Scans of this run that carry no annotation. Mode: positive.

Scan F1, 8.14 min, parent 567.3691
567.368	100
565.510	4
515.541	4
410.277	3
380.219	5
329.179	4
327.164	16
313.181	4
279.185	4
278.181	9
277.176	45
269.157	4
249.160	4
183.173	4

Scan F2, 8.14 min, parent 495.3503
495.355	100
493.336	40
492.378	33
475.282	35
457.386	40
457.028	33
361.306	36
282.173	34
259.234	36
237.139	47
205.134	56
169.121	32
126.097	30
109.106	43

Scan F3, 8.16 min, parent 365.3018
365.299	100
363.318	31
363.278	14
363.230	12
349.258	6
346.320	11
345.315	10
326.307	6
305.283	10
285.054	12
233.230	12
185.150	10
179.991	18
175.148	9

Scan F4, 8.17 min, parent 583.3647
583.362	100
581.370	22
580.240	13
540.131	13
529.292	12
435.776	12
403.180	13
401.192	17
303.073	14
298.302	11
227.121	13
211.049	12
169.003	11
83.088	16

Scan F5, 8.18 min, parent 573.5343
573.533	100
571.524	18
571.385	7
570.388	6
502.474	3
501.441	7
500.449	12
498.426	4
434.405	4
361.393	2
333.350	3
280.200	4
123.116	8
101.073	3

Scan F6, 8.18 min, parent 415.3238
415.324	95
413.263	100
413.212	19
397.317	30
313.220	19
301.143	11
247.130	13
229.123	16
189.016	11
183.122	19
179.150	11
145.030	14
141.035	11
99.025	41

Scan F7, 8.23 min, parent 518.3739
518.367	34
515.350	4
474.321	31
473.316	100
443.179	6
418.256	11
417.255	29
362.197	27
361.191	72
361.156	7
305.129	25
250.064	5
249.065	20
191.020	4

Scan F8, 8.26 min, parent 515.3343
515.333	100
513.353	9
513.314	3
473.321	3
417.255	4
361.187	5
316.021	2
305.124	4
278.141	2
277.140	3
219.144	3
196.144	3
195.134	3
195.098	2

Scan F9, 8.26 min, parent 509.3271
507.360	83
492.044	41
491.059	47
490.050	37
475.346	37
420.995	100
419.992	85
403.980	62
401.973	32
386.953	80
307.158	32
197.064	39
195.144	46
103.073	36

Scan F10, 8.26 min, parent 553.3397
551.630	65
551.326	100
550.626	47
527.979	39
513.795	46
495.362	48
487.337	44
486.377	43
433.357	56
382.124	52
368.322	43
307.196	64
282.278	54
195.136	46

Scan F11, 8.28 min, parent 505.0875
491.062	30
490.053	100
489.057	100
420.997	29
419.996	57
418.993	87
402.974	41
401.986	55
400.983	45
385.953	49
384.957	69
347.175	42
179.139	23
147.062	33

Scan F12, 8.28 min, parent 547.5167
547.517	100
545.501	69
545.451	16
491.240	14
476.387	10
474.428	43
473.418	10
472.412	22
435.176	15
363.221	14
209.152	12
151.143	17
123.116	17
120.995	19

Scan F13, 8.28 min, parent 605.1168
605.114	100
603.498	83
602.574	81
589.404	27
421.012	33
387.250	34
371.105	51
307.195	27
293.127	33
269.011	32
239.062	33
181.083	32
179.006	29
177.171	27

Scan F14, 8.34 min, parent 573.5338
573.536	100
571.518	4
571.452	3
571.405	5
570.393	3
502.469	4
501.449	7
500.441	21
498.443	2
436.400	2
434.394	5
153.098	2
151.084	2
123.116	13

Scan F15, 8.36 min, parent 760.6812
424.352	33
423.346	100
422.973	4
419.053	4
339.346	12
339.217	4
338.344	43
321.317	6
256.159	7
255.159	33
237.157	6
196.140	10
195.138	30
191.191	5

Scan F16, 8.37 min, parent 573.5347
573.535	100
571.522	5
571.395	15
503.451	2
502.470	2
501.450	7
500.443	22
481.340	2
435.397	3
206.118	2
182.108	2
152.083	2
124.122	3
123.117	18

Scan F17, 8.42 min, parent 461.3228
461.325	100
459.354	7
429.087	3
371.107	5
306.204	4
299.066	3
275.135	4
225.041	4
223.133	4
223.062	6
195.166	4
189.166	4
149.127	4
138.101	3

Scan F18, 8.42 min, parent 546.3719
544.342	11
509.310	19
488.333	15
487.333	100
432.267	13
431.270	14
376.209	12
375.205	65
319.145	31
307.190	13
289.183	9
263.081	19
241.213	11
183.176	10

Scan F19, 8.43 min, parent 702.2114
446.130	23
445.115	68
429.087	28
373.099	13
372.098	26
371.099	100
357.067	22
355.073	56
341.022	21
299.064	14
297.082	35
285.008	22
281.054	13
223.061	26

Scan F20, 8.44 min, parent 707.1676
707.167	100
569.385	6
447.112	7
446.125	8
445.121	4
431.087	6
373.103	10
372.112	6
371.099	6
357.064	12
301.057	4
299.069	6
283.045	5
267.002	4

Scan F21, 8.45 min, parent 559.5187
559.519	100
557.434	24
514.348	7
513.346	6
488.447	8
487.427	15
486.427	39
457.288	16
420.387	15
360.326	7
329.142	7
239.194	13
195.101	8
168.175	8

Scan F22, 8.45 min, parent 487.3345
487.341	100
485.405	33
449.328	31
447.327	22
433.211	25
431.322	25
383.327	23
375.203	35
322.113	28
321.107	31
319.156	29
263.077	39
171.115	26
156.988	21

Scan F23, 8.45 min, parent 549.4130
549.412	100
547.519	47
547.299	25
546.516	19
509.309	18
313.190	16
298.346	16
251.049	14
242.223	13
239.193	12
230.999	12
200.994	17
187.083	13
123.117	23

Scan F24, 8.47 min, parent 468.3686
468.366	31
466.347	6
463.851	4
429.378	6
425.350	6
302.161	13
301.155	100
283.139	8
245.089	15
221.089	5
204.154	5
189.023	7
182.154	21
173.097	4

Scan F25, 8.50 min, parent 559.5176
559.520	100
557.437	31
557.385	14
525.416	30
503.332	22
487.442	17
486.435	41
449.360	22
363.168	10
293.149	10
283.146	12
235.237	11
178.092	15
163.074	19

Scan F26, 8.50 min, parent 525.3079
525.307	100
523.391	63
522.593	19
489.470	21
420.366	16
320.954	15
271.236	24
260.109	18
195.134	32
161.136	18
157.088	21
115.076	18
110.073	20
83.082	27

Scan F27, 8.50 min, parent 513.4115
511.399	80
511.353	100
479.723	59
471.737	62
469.345	82
455.392	70
401.226	60
348.288	61
327.191	59
309.194	73
205.194	92
181.156	70
156.010	69
111.118	71

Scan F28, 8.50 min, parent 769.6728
769.676	100
708.524	8
555.353	8
469.167	7
380.356	8
309.173	7
243.020	10
213.013	11
194.993	12
180.014	10
178.996	13
175.131	8
166.978	7
164.987	13

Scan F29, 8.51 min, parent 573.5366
573.531	100
571.523	5
535.329	4
513.342	3
503.466	5
502.457	12
501.457	12
500.444	26
472.445	4
436.419	4
434.389	6
347.186	4
309.138	3
123.114	15

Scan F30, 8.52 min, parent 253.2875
237.150	80
212.242	100
197.211	50
172.111	23
165.166	79
125.131	54
115.074	71
85.103	93

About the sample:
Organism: Homo sapiens
MS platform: maXis
Extract: methanol-water (4:1)
Method: C18 reverse phase, ESI positive, maXis
Dentition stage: Mixed
Clinical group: healthy, caries free
Material: saliva
Data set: Children Saliva
